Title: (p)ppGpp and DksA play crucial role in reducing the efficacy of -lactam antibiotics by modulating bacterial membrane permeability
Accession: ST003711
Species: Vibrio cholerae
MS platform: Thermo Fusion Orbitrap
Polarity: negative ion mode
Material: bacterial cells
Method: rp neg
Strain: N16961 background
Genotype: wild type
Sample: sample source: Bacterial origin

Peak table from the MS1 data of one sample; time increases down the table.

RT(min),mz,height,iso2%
10.15,707.0141,1.0e4,-
10.15,394.2965,8.9e3,-
10.18,759.5185,2.3e4,-
10.18,881.4779,2.1e4,-
10.18,417.2285,1.6e4,-
10.18,619.0005,1.4e4,-
10.18,782.4958,1.3e4,-
10.18,307.1376,1.2e4,-
10.18,643.0010,1.1e4,-
10.18,774.4834,1.1e4,-
10.18,394.1752,9.0e3,-
10.21,647.5372,3.5e4,-
10.21,408.9718,1.9e4,-
10.21,447.1436,1.7e4,-
10.21,174.0019,1.6e4,-
10.21,299.9192,1.4e4,-
10.21,772.4747,1.2e4,-
10.21,328.9039,9.4e3,-
10.30,395.1059,2.5e4,-
10.30,325.1037,2.0e4,-
10.30,463.0934,1.7e4,-
10.30,537.0979,1.7e4,-
10.30,954.6487,1.4e4,-
10.33,307.1586,2.9e4,-
10.33,351.2906,2.2e4,-
10.36,585.2903,2.0e4,-
10.36,365.2369,1.3e4,-
10.36,269.2123,1.2e4,-
10.36,70.1168,1.2e4,-
10.36,354.9835,5.9e3,-
10.39,492.2345,2.9e4,-
10.39,297.0924,1.2e4,-
10.39,497.0048,5.3e3,-
10.39,737.0042,5.2e3,-
10.42,427.1109,2.1e4,-
10.42,617.2956,1.9e4,-
10.42,986.6533,1.8e4,-
10.42,357.1087,1.2e4,-
10.42,569.1030,1.2e4,-
10.42,495.0987,1.1e4,-
10.42,411.1334,1.0e4,-
10.42,450.1180,8.7e3,-
10.42,187.8610,8.1e3,-
10.42,324.9892,6.8e3,-
10.42,329.0038,6.5e3,-
10.42,557.0238,5.1e3,-
10.45,297.2165,2.5e4,-
10.45,321.1530,1.7e4,-
10.45,423.0992,1.3e4,-
10.45,298.5217,1.1e4,-
10.45,295.7940,1.1e4,-
10.45,593.4904,1.0e4,-
10.45,744.5557,7.5e3,-
10.45,515.0144,7.1e3,-
10.45,680.9978,6.0e3,-
10.48,323.2594,2.4e4,-
10.48,633.4504,1.5e4,-
10.48,619.4347,1.3e4,-
10.48,579.2917,1.1e4,-
10.48,127.0147,6.8e3,-
10.48,317.0028,6.5e3,-
10.48,129.9362,6.4e3,-
10.48,289.0083,5.9e3,-
10.48,274.9962,5.8e3,-
10.51,377.2730,1.9e4,-
10.51,747.4556,8.4e3,-
10.51,669.0173,7.3e3,-
10.51,381.2469,6.1e3,-
10.51,399.0262,5.8e3,-
10.51,607.0000,5.7e3,-
10.54,313.2384,2.1e4,-
10.54,587.2410,1.8e4,-
10.54,535.2406,1.7e4,-
10.54,295.2280,1.4e4,-
10.54,288.9920,7.7e3,-
10.54,420.9918,6.9e3,-
10.54,389.0050,6.7e3,-
10.54,99.0085,6.6e3,-
10.54,814.4389,6.6e3,-
10.54,343.0000,6.4e3,-
10.54,137.0355,6.1e3,-
10.54,547.0013,5.8e3,-
10.54,415.0210,5.2e3,-
10.57,733.5030,2.1e4,-
10.57,511.6288,2.1e4,-
10.57,892.4553,1.2e4,-
10.57,371.2441,8.3e3,-
10.57,816.5093,7.3e3,-
10.57,319.0388,7.1e3,-
10.57,631.0200,6.8e3,-
10.57,150.9986,6.8e3,-
10.57,449.0049,6.5e3,-
10.57,811.5306,6.3e3,-
10.57,415.0015,6.2e3,-
10.57,657.4505,6.1e3,-
10.57,361.0100,5.8e3,-
10.57,409.0107,4.8e3,-
10.60,691.5005,2.9e4,-
10.60,758.4857,1.6e4,-
10.60,91.0141,1.4e4,-
